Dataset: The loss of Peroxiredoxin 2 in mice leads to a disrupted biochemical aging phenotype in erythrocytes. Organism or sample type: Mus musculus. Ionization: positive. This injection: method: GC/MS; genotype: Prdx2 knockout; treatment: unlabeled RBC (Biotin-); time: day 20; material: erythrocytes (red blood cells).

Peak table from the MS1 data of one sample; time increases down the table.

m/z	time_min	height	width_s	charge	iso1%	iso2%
278.9	15.01	6.5e4	3	-	-	-
354.6	15.02	8.4e4	2	-	-	-
210.3	15.02	6.8e4	1	-	-	-
134.0	15.03	1.2e5	1	-	-	-
71.6	15.03	8.1e4	2	-	-	-
429.8	15.04	9.1e4	1	-	-	-
279.5	15.04	7.3e4	2	-	-	-
326.1	15.04	9.7e4	5	-	-	-
191.8	15.04	8.7e4	3	-	-	-
328.1	15.04	7.4e4	1	-	-	-
340.2	15.05	8.6e4	6	-	-	-
414.8	15.05	8.5e4	2	-	-	-
189.4	15.05	6.6e4	3	-	-	-
205.9	15.06	2.5e5	1	-	-	-
204.8	15.07	1.1e5	4	-	-	-
134.2	15.07	7.7e4	1	-	-	-
324.3	15.07	7.4e4	5	-	-	-
129.1	15.07	6.9e4	2	-	-	-
280.4	15.08	1.5e5	2	-	-	-
78.1	15.08	6.4e4	6	-	-	-
72.2	15.08	1.5e5	2	-	-	-
206.1	15.09	2.6e5	2	-	-	-
97.6	15.09	7.1e4	2	-	-	-
194.0	15.09	9.3e4	4	-	-	-
340.6	15.10	2.1e5	1	-	-	-
266.3	15.10	7.2e4	3	-	-	-
119.1	15.11	9.9e4	2	-	-	-
95.2	15.11	9.6e4	2	-	-	-
355.3	15.12	1.4e5	2	-	-	-
149.1	15.12	1.1e5	1	-	-	-
280.1	15.12	1.5e5	4	-	-	-
96.8	15.12	9.2e4	1	-	-	-
210.1	15.12	7.6e4	5	-	-	-
429.1	15.13	1.9e5	15	-	-	-
132.7	15.13	1.8e5	2	-	-	-
146.2	15.13	1.2e5	4	-	-	-
251.1	15.13	7.5e4	2	-	-	-
190.1	15.14	8.6e4	1	-	-	-
268.1	15.14	7.6e4	1	-	-	-
71.2	15.14	7.2e4	2	-	-	-
250.1	15.14	6.5e4	2	-	-	-
204.8	15.14	1.3e5	3	-	-	-
267.1	15.15	1.9e5	5	-	-	-
222.3	15.15	6.6e4	2	-	-	-
192.1	15.15	1.4e5	2	-	-	-
134.8	15.15	1.1e5	2	-	-	-
132.1	15.15	8.3e4	4	-	-	-
359.0	15.15	7.4e4	3	-	-	-
57.1	15.15	6.9e4	1	-	-	-
328.1	15.16	8.4e4	2	-	-	-
342.2	15.16	1.3e5	2	-	-	-
163.0	15.16	8.5e4	2	-	-	-
248.8	15.16	7.1e4	3	-	-	-
130.8	15.16	6.8e4	3	-	-	-
203.4	15.17	1.1e5	1	-	-	-
430.1	15.17	8.1e4	4	-	-	-
176.7	15.17	6.9e4	3	-	-	-
131.2	15.18	8.0e4	1	-	-	-
93.1	15.18	6.4e4	6	-	-	-
146.6	15.18	1.9e5	5	-	-	-
204.1	15.18	1.1e5	2	-	-	-
253.0	15.18	8.8e4	2	-	-	-
59.1	15.19	1.0e5	5	-	-	-
177.3	15.19	8.2e4	2	-	-	-
340.1	15.19	7.2e4	9	-	-	-
280.6	15.20	2.1e5	4	-	-	-
325.0	15.20	1.7e5	4	-	-	-
149.0	15.20	8.2e4	2	-	-	-
103.1	15.20	7.4e4	1	-	-	-
355.1	15.20	1.7e5	7	-	-	-
165.0	15.21	6.5e4	2	-	-	-
269.2	15.21	6.4e4	3	-	-	-
327.0	15.21	1.7e5	3	-	-	-
55.1	15.22	1.1e5	1	-	-	-
134.2	15.22	7.3e4	3	-	-	-
266.1	15.22	6.5e4	4	-	-	-
145.2	15.23	6.7e4	5	-	-	-
81.0	15.23	6.7e4	2	-	-	-
129.1	15.23	7.9e4	1	-	-	-
399.2	15.23	7.7e4	3	-	-	-
194.1	15.23	6.9e4	7	-	-	-
95.4	15.24	1.3e5	2	-	-	-
177.1	15.24	1.0e5	3	-	-	-
118.5	15.24	7.0e4	1	-	-	-
72.4	15.25	2.8e5	3	-	-	-
117.1	15.25	1.1e5	1	-	-	-
428.9	15.25	1.5e5	3	-	-	-
356.1	15.25	7.4e4	6	-	-	-
89.2	15.25	7.0e4	2	-	-	-
203.9	15.26	8.8e4	1	-	-	-
251.1	15.27	1.1e5	2	-	-	-
249.0	15.27	8.7e4	3	-	-	-
119.0	15.27	7.7e4	2	-	-	-
145.7	15.27	7.0e4	4	-	-	-
203.4	15.27	7.1e4	4	-	-	-
77.1	15.27	9.0e4	5	-	-	-
210.2	15.27	7.8e4	6	-	-	-
268.2	15.28	7.1e4	6	-	-	-
72.2	15.28	1.7e5	6	-	-	-
329.1	15.29	8.4e4	2	1	31	-
